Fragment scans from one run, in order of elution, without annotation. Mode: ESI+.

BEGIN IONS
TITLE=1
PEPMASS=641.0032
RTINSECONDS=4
602.0210 999
603.0318 342
474.8578 228
622.0298 226
274.0162 206
493.1170 203
534.9300 203
363.8725 199
634.8369 193
218.0816 169
394.7919 165
462.8963 163
345.7457 159
372.8885 159
394.9960 155
444.9056 155
156.9989 151
349.9880 151
422.9300 151
END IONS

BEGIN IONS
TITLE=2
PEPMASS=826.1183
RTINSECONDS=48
622.0284 999
188.0705 290
623.0328 131
205.0970 67
189.0729 34
624.0336 24
540.0092 20
END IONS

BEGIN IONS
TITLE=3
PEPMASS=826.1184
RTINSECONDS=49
622.0286 999
188.0708 327
623.0323 152
205.0978 92
189.0743 45
146.0598 30
540.0100 20
END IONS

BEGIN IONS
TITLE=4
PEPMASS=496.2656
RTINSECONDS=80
218.1157 999
172.1095 184
331.1871 163
253.1600 147
279.1533 102
204.1203 91
320.1902 89
140.0655 86
392.1281 73
207.1115 70
243.1343 70
179.1139 66
220.1330 66
197.1264 63
225.1228 59
268.0669 58
289.0819 58
213.1347 57
254.0936 56
265.1465 54
244.0513 54
224.1279 51
296.1276 51
156.0875 50
364.0745 50
118.0660 50
237.0037 50
260.1043 50
END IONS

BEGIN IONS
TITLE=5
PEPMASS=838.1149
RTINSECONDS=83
622.0317 999
623.0278 124
144.0818 101
217.0975 94
218.1001 53
624.0297 37
644.0328 26
619.9354 25
351.0884 25
411.0381 24
149.0234 24
598.4723 23
252.1188 22
200.0705 21
252.1610 21
536.9053 21
558.0328 21
563.2199 21
162.1083 20
END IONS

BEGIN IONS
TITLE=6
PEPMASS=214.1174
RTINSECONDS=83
144.0807 999
130.0638 139
143.0726 125
204.9523 56
116.0621 55
154.0597 53
171.0956 52
158.0580 50
199.0924 48
117.0703 47
134.9978 45
192.9635 44
145.0691 44
144.0538 43
158.9659 43
154.0815 42
163.0837 42
167.0749 42
167.0137 42
172.8655 42
157.0610 41
188.0735 41
141.9755 41
209.0831 38
END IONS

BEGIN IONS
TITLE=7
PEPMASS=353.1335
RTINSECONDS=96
219.0763 999
158.0616 596
132.0451 356
146.0601 323
175.0867 227
174.0579 223
130.0662 190
157.0777 119
201.0644 112
114.0563 106
116.0718 71
113.0731 70
152.0738 68
132.9896 61
98.9796 55
159.0685 55
212.0821 55
93.0590 54
118.0592 54
137.0182 52
207.0132 52
256.3178 52
99.0397 50
147.0611 49
206.9475 49
183.1004 47
263.1794 47
102.0562 46
END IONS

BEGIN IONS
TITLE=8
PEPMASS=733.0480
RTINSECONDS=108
622.0302 999
377.0187 355
602.0150 205
130.9991 193
644.0060 182
623.0319 168
307.0637 153
602.0499 153
382.0614 120
386.0186 114
316.0760 108
442.1884 108
167.0159 106
391.0195 106
519.0781 105
471.0142 99
185.0293 97
186.0401 97
661.8365 93
541.0167 89
136.0781 87
561.1548 86
214.0849 85
END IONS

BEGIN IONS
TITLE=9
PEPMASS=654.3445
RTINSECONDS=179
415.2183 999
284.1236 716
212.1377 431
416.2212 383
240.1347 235
243.1338 214
155.0829 201
318.1708 177
622.0359 101
187.0664 95
302.1368 89
132.1048 87
397.2001 78
261.1433 75
285.1302 71
264.1495 69
159.0789 69
213.0884 66
387.2141 66
218.1300 66
219.1474 65
147.1130 65
654.3366 65
587.3004 63
183.0871 61
127.0910 59
352.2076 59
288.0923 58
END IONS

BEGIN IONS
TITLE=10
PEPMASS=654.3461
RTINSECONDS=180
415.2183 999
284.1271 495
416.2196 428
187.0689 233
212.1340 163
155.0778 99
290.0843 90
622.0334 75
397.2049 71
227.0990 70
110.0082 69
275.1830 69
623.0283 68
156.0834 67
113.0725 67
199.1072 64
285.1292 64
240.1361 63
243.1312 63
234.0970 58
256.1495 56
317.1032 56
438.7026 56
328.1543 55
639.2537 55
147.1098 52
398.2188 52
409.2136 52
END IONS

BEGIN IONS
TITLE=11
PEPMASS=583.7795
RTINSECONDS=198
385.2192 999
120.0815 853
265.1581 350
253.1633 164
225.1755 161
386.2207 135
231.1115 125
270.1882 112
313.2335 109
269.1113 106
479.2401 105
451.7027 103
558.0117 95
368.1869 95
159.0826 90
171.1138 84
369.1979 83
267.1181 78
387.2330 61
285.1530 60
431.1779 60
217.0838 60
494.1973 60
405.7251 59
296.2070 58
482.2703 57
296.1203 55
259.0903 55
END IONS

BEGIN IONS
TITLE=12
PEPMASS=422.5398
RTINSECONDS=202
167.0207 999
245.1295 914
266.1017 843
403.2502 808
185.0344 794
112.1120 692
131.0011 651
276.1767 625
259.0188 584
296.1903 584
287.9549 576
107.0846 567
176.1142 567
149.0165 562
181.0976 553
137.0751 540
362.2025 540
290.0629 531
291.0660 531
380.2184 531
387.0570 531
122.0331 526
173.1329 526
300.0696 522
344.1629 522
392.0890 522
251.1487 513
224.0921 509
END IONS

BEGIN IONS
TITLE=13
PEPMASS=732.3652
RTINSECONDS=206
622.0254 999
136.0756 455
249.1592 403
131.0009 351
167.0257 293
377.0190 239
534.2505 199
149.0132 188
535.2577 176
250.1607 170
217.1071 150
506.2639 150
277.1549 145
328.2201 145
301.0058 143
568.2593 139
288.1516 137
386.0123 133
311.1378 132
212.1024 131
412.1840 131
84.0385 127
644.0062 127
175.1180 124
253.0923 124
732.3741 124
623.0391 121
375.1643 117
END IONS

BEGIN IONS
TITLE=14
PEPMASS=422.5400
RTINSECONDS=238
167.0212 999
252.1830 891
211.1151 832
211.1489 809
172.1094 803
371.2539 624
120.0826 554
146.0948 519
406.2559 474
149.0076 451
130.0681 440
386.2702 437
403.2606 434
170.0808 429
98.9736 420
217.1629 417
253.1883 403
353.2458 392
180.0411 380
140.1062 366
97.0307 363
243.0992 363
110.0708 360
157.0665 360
137.0553 358
107.0855 352
124.0778 352
201.1037 352
END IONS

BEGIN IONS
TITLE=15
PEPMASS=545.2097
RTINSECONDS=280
527.1987 999
411.2213 619
429.2319 517
545.2081 381
447.2414 326
509.1848 291
528.2003 243
430.2341 190
393.2076 166
465.2509 132
412.2235 114
448.2476 102
529.2013 100
491.1826 97
510.1918 88
466.2485 62
410.1824 61
409.1793 51
429.2966 45
492.1765 35
133.0986 33
427.1882 32
511.1857 32
413.2228 29
355.2679 28
412.3319 25
461.2466 24
357.2688 23
END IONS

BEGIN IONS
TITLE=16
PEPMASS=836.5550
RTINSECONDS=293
431.2761 999
355.2626 405
373.2728 262
429.2595 122
432.2802 120
632.9141 115
632.4084 114
374.2783 77
356.2693 76
465.2506 70
447.2366 62
819.5073 60
430.2604 45
447.2721 42
427.2456 37
337.2524 36
633.4167 36
449.2869 35
391.2809 34
801.4990 31
820.5059 31
633.9167 28
448.2400 22
483.2670 21
END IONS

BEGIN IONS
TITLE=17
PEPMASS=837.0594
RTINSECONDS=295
429.2620 999
431.2793 851
432.2763 249
430.2633 222
355.2606 152
129.0992 104
373.2701 96
356.2681 92
120.0755 92
277.2154 84
389.2674 77
298.1518 73
287.1950 68
353.2472 63
327.2007 60
534.8317 59
369.2218 58
449.1274 58
475.1472 58
357.1704 56
672.3865 56
706.3336 56
262.1506 54
786.7651 54
205.1576 52
508.2806 52
552.2075 52
195.1136 51
END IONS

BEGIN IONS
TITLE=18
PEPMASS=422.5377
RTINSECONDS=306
371.2573 999
149.0124 834
285.1762 631
353.2570 601
159.1150 576
335.2323 573
195.1367 543
147.1196 531
218.1636 481
145.0999 448
229.1518 443
107.0864 418
211.1349 405
161.0966 403
402.2725 403
373.2711 398
227.1775 376
131.0030 348
149.0945 325
157.1038 320
169.0167 320
333.2186 318
371.1244 318
210.9879 310
199.1122 303
222.0959 300
207.1447 298
315.2346 298
END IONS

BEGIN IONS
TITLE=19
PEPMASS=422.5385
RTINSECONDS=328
149.0159 999
167.0215 987
130.9999 840
420.3134 603
232.1308 493
156.9907 481
270.9173 481
379.2036 481
107.0835 461
239.1402 461
378.0625 444
395.1604 444
395.9575 436
205.0747 404
126.1000 400
314.1120 396
287.9485 379
353.2458 371
196.0973 367
389.2271 367
271.1213 363
320.9727 363
279.1693 359
317.2508 359
144.0514 355
246.0703 355
279.0037 351
244.9657 347
END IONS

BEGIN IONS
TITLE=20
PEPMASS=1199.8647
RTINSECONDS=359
415.2813 999
416.2847 259
433.2918 257
807.5719 184
808.5753 94
434.2955 68
417.2882 35
413.2665 34
809.5796 26
END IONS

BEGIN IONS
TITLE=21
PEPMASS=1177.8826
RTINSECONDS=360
357.2786 999
358.2821 240
375.2888 125
785.5909 79
339.2667 61
786.5945 40
359.2841 32
376.2925 27
END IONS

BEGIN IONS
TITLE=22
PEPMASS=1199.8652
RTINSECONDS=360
415.2816 999
416.2856 253
433.2921 252
807.5740 163
434.2941 73
808.5757 71
413.2652 68
417.2892 40
414.2682 26
809.5805 22
END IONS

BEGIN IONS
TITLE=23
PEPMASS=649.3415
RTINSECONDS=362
649.3396 999
371.2143 75
379.1588 55
113.0718 53
349.1807 52
410.1310 52
616.2096 50
610.7963 48
181.0579 47
555.9063 47
159.0393 46
323.2326 46
179.1039 46
417.0810 45
132.1020 45
607.2657 45
130.1233 44
478.3856 44
371.2593 43
595.5337 43
384.2263 42
500.2627 40
473.0640 40
151.1514 40
235.1170 40
261.1057 40
121.0656 39
293.2092 39
END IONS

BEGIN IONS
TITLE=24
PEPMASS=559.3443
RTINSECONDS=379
166.0884 999
504.3549 936
544.3349 719
397.2714 584
162.1377 524
159.1169 513
487.2877 509
227.1365 434
188.0642 430
283.1346 430
301.1491 415
121.1026 408
140.0742 404
282.0011 393
308.9392 389
96.0577 385
382.0823 382
415.2768 382
210.1300 363
489.2940 352
506.7282 348
288.1547 344
344.1884 344
103.0580 337
192.1370 337
386.2746 333
512.0609 333
187.1421 322
END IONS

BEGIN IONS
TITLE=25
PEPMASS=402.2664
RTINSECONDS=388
338.2688 999
296.2931 562
297.2979 523
292.2609 259
166.0542 214
339.2712 191
149.0251 173
298.3003 97
293.2692 65
109.1048 64
133.0701 54
116.9778 50
375.9533 48
173.0664 44
85.0301 44
262.2490 44
95.0870 43
254.9295 41
286.8862 41
247.9330 39
137.1355 39
119.0874 38
311.1863 36
264.2318 36
270.9304 36
233.1673 34
319.9817 33
171.1147 33
END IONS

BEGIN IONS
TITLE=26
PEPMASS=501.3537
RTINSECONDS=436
501.3551 999
209.0292 72
499.3310 71
237.1804 68
221.9997 64
281.0622 60
382.1546 57
366.9180 56
166.0878 55
293.1226 53
314.0805 53
400.2762 52
355.2163 51
249.1857 50
167.0717 49
363.2354 48
97.0994 47
144.0640 47
378.2435 47
219.1716 47
219.0635 46
352.2401 45
265.1837 44
257.1855 44
284.8885 44
195.1100 43
195.9725 43
265.0258 43
END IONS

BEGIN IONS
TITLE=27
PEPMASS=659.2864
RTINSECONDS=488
659.2897 999
351.2266 60
391.1676 55
641.4316 34
131.0836 32
352.2244 29
657.4731 28
279.2346 26
185.0990 25
137.0593 24
270.0294 24
359.2724 22
406.0415 22
639.4594 21
195.1252 21
169.0339 21
279.0897 21
130.0654 20
311.9407 20
583.2451 20
245.0454 20
165.0902 20
183.1245 20
445.0871 20
219.1710 19
429.3316 19
203.1931 19
515.7719 19
END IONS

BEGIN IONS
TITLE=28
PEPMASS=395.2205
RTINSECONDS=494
174.9906 999
189.0056 690
177.0032 490
170.9958 450
176.9875 335
148.9623 320
173.0087 290
191.0014 276
203.0229 247
161.0092 237
150.9579 216
145.0191 210
167.0359 206
181.0499 205
158.9955 202
185.0108 187
130.9998 185
199.0246 171
209.0823 155
349.1885 153
116.9730 152
193.0190 144
140.0013 124
175.9953 120
155.0128 113
118.9660 113
187.0191 110
156.9790 110
END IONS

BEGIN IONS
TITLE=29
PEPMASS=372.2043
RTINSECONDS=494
174.9900 999
189.0068 460
148.9631 417
177.0052 365
173.0101 264
167.0396 231
191.0054 222
116.9838 212
150.9565 194
170.9941 190
142.9995 190
136.9914 180
161.0104 167
331.2165 163
172.9921 155
241.0732 151
181.0487 148
171.0303 134
186.9946 134
158.9972 132
128.9830 128
185.0487 128
149.0096 122
141.0226 122
185.0133 120
131.0036 114
199.0262 110
190.0137 105
END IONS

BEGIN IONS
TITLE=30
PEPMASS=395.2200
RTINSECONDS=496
174.9909 999
189.0049 659
185.0090 343
177.0038 324
148.9604 300
173.0135 280
209.0835 263
170.9971 262
142.9992 244
191.0087 233
203.0199 229
367.1991 205
181.0523 203
116.9747 201
156.9796 201
347.1868 200
131.0001 179
169.0224 172
331.1749 167
157.0158 162
171.0321 155
172.9906 150
195.0666 147
160.9727 146
161.0128 146
313.1630 138
199.0266 122
149.0119 121
END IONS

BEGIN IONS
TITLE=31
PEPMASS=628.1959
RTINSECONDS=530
355.0703 999
299.0633 765
223.0640 578
225.0432 560
285.0104 494
359.0310 392
356.0712 332
357.0672 232
300.0594 219
267.0009 194
281.0501 166
167.0538 144
373.0829 144
301.0587 136
360.0292 133
268.9765 126
303.0242 120
341.0202 100
429.0857 95
361.0270 89
239.0898 72
282.0541 69
371.0988 66
227.0319 62
224.0669 60
372.0938 56
149.0431 54
267.9963 47
END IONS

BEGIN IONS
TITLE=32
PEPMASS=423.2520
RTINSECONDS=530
174.9890 999
189.0050 924
177.0046 443
185.0114 397
176.9867 379
191.0209 365
170.9947 354
181.0537 348
203.0206 340
173.0099 310
156.9789 278
158.9970 263
148.9605 256
395.2323 240
172.9931 200
209.0851 199
191.0019 198
199.0287 197
341.1946 188
149.0106 170
157.0174 154
145.0219 148
169.0113 148
187.0272 146
116.9824 133
178.9991 132
142.9995 119
162.9887 118
END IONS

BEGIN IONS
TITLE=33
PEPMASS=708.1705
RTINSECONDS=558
708.1704 999
299.0707 99
358.0726 97
357.0692 97
301.0589 94
300.0661 83
432.0804 71
355.0706 57
360.0289 56
362.0238 54
356.0660 49
374.0899 48
269.0115 45
226.0406 42
74.0511 42
185.0962 40
476.3745 38
268.9841 38
476.1990 36
617.5176 36
225.0461 36
288.0096 36
266.9996 35
671.4625 35
209.0351 35
289.9856 32
168.0686 32
343.0116 31
END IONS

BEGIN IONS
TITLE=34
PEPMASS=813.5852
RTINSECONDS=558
505.3313 999
621.4214 774
447.2937 708
563.3892 549
175.1315 450
313.1984 382
737.5091 302
389.2530 294
679.4625 294
117.0921 279
565.3770 276
796.5609 266
448.3128 245
795.5670 244
770.0015 234
680.4720 221
738.5004 219
418.7761 204
187.1295 199
417.1120 199
184.0686 184
325.1895 184
425.7289 180
212.0524 172
732.9606 172
194.9719 171
662.4503 171
458.6537 165
END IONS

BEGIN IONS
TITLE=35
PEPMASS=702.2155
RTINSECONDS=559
355.0718 999
359.0299 721
299.0605 689
223.0635 556
225.0439 408
357.0649 256
285.0079 236
429.0879 230
371.0999 227
356.0695 202
431.0897 157
297.0844 140
300.0611 127
360.0295 122
281.0518 118
361.0307 116
373.0967 114
301.0622 104
267.0022 86
372.0991 84
341.0125 83
303.0160 82
286.0102 75
284.8158 75
430.0933 74
226.0471 56
374.0833 55
149.0494 54
END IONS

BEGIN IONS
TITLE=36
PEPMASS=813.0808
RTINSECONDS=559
795.5406 999
621.4140 984
737.5030 900
505.3347 753
175.1330 721
389.2605 683
563.3605 683
679.4680 597
140.0678 579
233.1785 527
447.2920 524
331.2094 489
215.1647 481
507.3604 434
390.2585 371
622.4133 368
590.7562 342
284.8103 336
157.1258 307
174.0659 307
313.8348 304
451.9720 298
565.3789 284
137.1111 281
625.7463 281
793.5257 281
506.3387 278
746.9116 278
END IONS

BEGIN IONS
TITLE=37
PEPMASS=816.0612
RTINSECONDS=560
816.0646 999
331.2106 154
563.3674 146
233.1763 119
447.2888 116
505.3341 111
679.4594 108
448.2990 107
389.2512 107
621.4224 95
313.1963 90
157.1312 76
215.1422 74
737.5040 74
564.3962 70
117.0951 60
99.0748 59
506.3401 58
796.5512 57
661.4510 54
814.5377 50
291.2214 50
360.2535 49
441.3154 49
177.1169 47
563.2864 47
651.4208 46
534.0493 45
END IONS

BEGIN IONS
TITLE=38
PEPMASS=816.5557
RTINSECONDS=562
816.5588 999
505.3371 559
679.4786 420
313.1973 406
117.0898 404
115.0754 374
814.5580 374
796.5466 344
680.4711 333
447.2961 329
621.4200 278
563.3670 276
137.0595 274
317.0250 271
206.1365 249
188.0725 246
813.9456 244
389.2534 226
165.0865 224
795.5330 221
448.2971 212
193.1465 203
737.4616 196
777.5298 187
286.8120 185
384.7329 185
175.0358 182
605.3759 182
END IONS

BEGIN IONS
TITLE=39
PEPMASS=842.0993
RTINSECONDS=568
389.2621 999
563.3740 865
621.4193 814
505.3352 786
737.5094 620
447.2915 617
233.1735 613
117.0918 520
679.4614 511
795.5407 456
175.1336 345
313.1969 343
284.8150 339
681.4769 317
796.5389 302
503.3129 279
425.3093 270
429.2883 256
738.5085 253
678.4525 251
808.7067 241
507.3387 224
622.4312 224
186.1197 220
391.2458 219
204.0617 217
417.2905 215
342.1831 211
END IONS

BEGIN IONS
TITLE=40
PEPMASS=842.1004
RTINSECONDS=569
447.2903 999
389.2507 926
621.4232 806
175.1331 796
737.5042 735
563.3740 667
117.0925 659
679.4703 633
505.3359 583
331.2142 424
795.5353 412
157.1236 333
622.4199 316
313.1972 313
487.3312 278
255.1656 263
186.1243 256
506.3477 254
291.2174 238
448.2976 238
233.1725 228
184.8882 224
390.2546 189
309.2266 183
564.3815 179
429.2826 178
678.4448 174
118.1011 167
END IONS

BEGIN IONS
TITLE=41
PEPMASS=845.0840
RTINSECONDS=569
845.0776 999
447.2927 266
505.3284 167
679.4590 159
621.4197 137
563.3740 123
371.2436 111
389.2443 110
331.2097 107
564.3784 84
175.1344 71
99.0817 61
157.1023 57
843.5684 55
157.1233 54
622.4317 53
115.0779 50
117.0901 45
430.2840 44
737.5073 44
448.2912 43
88.0504 40
523.9518 40
159.1398 40
795.5410 40
677.4449 37
796.5495 37
506.3355 37
END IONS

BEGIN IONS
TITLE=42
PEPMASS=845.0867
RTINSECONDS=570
845.0826 999
447.2906 306
679.4601 240
389.2518 147
737.5049 146
563.3716 139
505.3322 138
622.4260 132
795.5355 113
117.0897 109
390.2498 96
175.1326 95
680.4615 72
448.2947 69
561.3640 68
621.4175 65
233.1665 65
331.2073 60
506.3353 59
796.5549 59
284.8145 53
186.1233 47
564.3901 46
739.5054 46
787.5336 46
843.5643 45
134.1058 44
738.5018 44
END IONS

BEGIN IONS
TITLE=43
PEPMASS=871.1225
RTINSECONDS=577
175.1308 999
389.2502 723
795.5447 657
505.3439 631
233.1747 581
679.4580 580
737.5046 572
621.4194 554
447.2915 381
563.3821 348
117.0883 342
680.4691 331
291.2174 265
506.3434 252
796.5463 237
371.2402 230
853.6021 228
215.1641 227
244.1671 218
622.4293 210
331.2119 202
115.0801 191
173.1186 187
564.3856 174
332.2089 169
487.3194 165
843.0669 154
677.4573 149
END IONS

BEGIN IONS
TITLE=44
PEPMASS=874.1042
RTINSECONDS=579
874.1030 999
679.4685 186
621.4177 140
563.3779 121
117.0922 115
447.2927 112
737.5101 108
505.3366 74
506.3423 69
795.5421 67
233.1775 61
389.2465 60
313.2048 53
429.2776 51
175.1341 46
738.5046 45
854.5899 45
622.4155 41
853.5706 38
80.0598 37
331.2068 37
680.4542 33
291.2254 33
176.0683 32
255.1693 30
503.4579 29
561.3700 28
312.1858 27
END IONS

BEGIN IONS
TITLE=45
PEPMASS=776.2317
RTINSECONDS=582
355.0699 999
359.0279 613
223.0641 530
299.0635 528
371.1008 378
356.0714 334
285.0101 316
357.0687 242
300.0642 223
429.0894 220
167.0558 194
372.1057 157
341.0222 155
303.0170 152
281.0511 148
225.0437 132
224.0660 131
297.0864 117
360.0323 111
373.0880 111
361.0256 105
301.0597 104
225.0682 83
374.0881 82
415.0358 80
287.0085 72
286.0175 69
375.0801 65
END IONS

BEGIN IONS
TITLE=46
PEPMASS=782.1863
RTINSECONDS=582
782.1904 999
357.0725 194
358.0705 180
299.0610 154
361.0296 118
284.8140 117
355.0707 116
283.0413 115
302.0642 109
168.0556 108
356.0669 108
431.0876 105
374.0931 101
360.0292 100
223.0638 94
301.0575 88
359.0222 82
300.0744 79
438.0415 77
447.3824 77
705.9378 73
362.0285 70
224.0649 66
306.0178 65
447.3040 65
117.0915 64
301.1334 63
746.3021 63
END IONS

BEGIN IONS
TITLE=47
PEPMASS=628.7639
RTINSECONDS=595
628.7607 999
505.3341 393
621.4155 236
389.2473 177
355.0731 170
563.3845 139
448.3051 100
447.2892 99
496.3513 97
299.0594 89
134.0907 87
409.7672 85
356.0674 83
554.3885 82
246.0780 81
371.2383 79
485.3721 79
175.1292 78
291.2153 76
372.2473 76
466.3048 75
467.3561 71
487.2603 71
220.1884 71
293.1241 71
438.7900 71
232.9969 70
148.9830 69
END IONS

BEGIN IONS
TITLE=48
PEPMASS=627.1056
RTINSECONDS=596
624.0302 999
505.3344 756
447.2964 654
621.4183 610
117.0916 544
625.0239 348
563.3833 287
507.3400 236
371.2405 230
438.2913 227
355.0716 218
409.2757 206
351.7277 188
389.2442 179
503.3321 170
158.9682 162
389.1170 155
225.0409 154
554.8830 154
331.2036 148
497.3289 146
448.3120 141
467.8299 138
488.3345 134
603.8415 134
189.0512 131
274.9510 128
228.9929 125
END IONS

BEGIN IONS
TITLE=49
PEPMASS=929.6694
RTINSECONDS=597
679.4529 999
795.5435 869
621.4126 793
233.1780 733
927.6542 731
737.5049 696
175.1354 681
853.5758 601
619.4047 573
115.0808 556
796.5450 526
927.8801 510
563.3844 476
157.1257 469
505.3289 411
331.2232 400
911.6371 398
571.0499 394
389.2520 381
603.4130 363
313.2012 337
928.1458 329
332.2065 301
845.0909 296
622.4252 281
912.6309 270
670.9708 264
342.2193 259
END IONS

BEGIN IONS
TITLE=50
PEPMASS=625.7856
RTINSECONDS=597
623.0329 999
622.0310 360
624.0328 157
447.2885 114
541.0127 96
563.3784 84
389.2491 77
540.0028 60
505.3322 56
475.9922 44
496.8342 36
393.9737 35
206.9682 31
274.9331 31
331.2108 31
542.0036 31
478.9828 31
438.8017 27
117.0941 27
394.9657 26
477.9860 26
583.3927 25
467.3073 25
621.4072 25
391.2552 24
448.2996 23
413.9838 23
476.9961 22
END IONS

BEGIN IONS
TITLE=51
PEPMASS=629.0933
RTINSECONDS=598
629.0948 999
447.2916 400
563.3807 237
505.3390 211
389.2560 209
400.2580 129
621.4273 107
438.7892 86
355.0672 83
525.3531 82
506.3376 81
409.2687 76
622.4227 75
458.3084 74
467.3127 70
224.0623 69
352.2263 69
101.0721 63
299.0648 60
117.0915 59
324.9713 59
87.0462 58
162.9924 57
439.2958 56
437.2990 56
181.0944 53
200.9468 52
311.0443 50
END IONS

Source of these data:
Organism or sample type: Mus musculus
MS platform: impact
Study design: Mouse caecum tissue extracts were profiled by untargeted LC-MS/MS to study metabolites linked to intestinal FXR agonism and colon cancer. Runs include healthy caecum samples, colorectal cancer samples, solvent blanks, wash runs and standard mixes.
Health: healthy
Extract: methanol-water (1:1)
Method: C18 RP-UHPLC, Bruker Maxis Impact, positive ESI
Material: caecum tissue
Project: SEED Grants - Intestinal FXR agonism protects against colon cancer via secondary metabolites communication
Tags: SEED Grants, Mouse, GNPS, Metabolomics
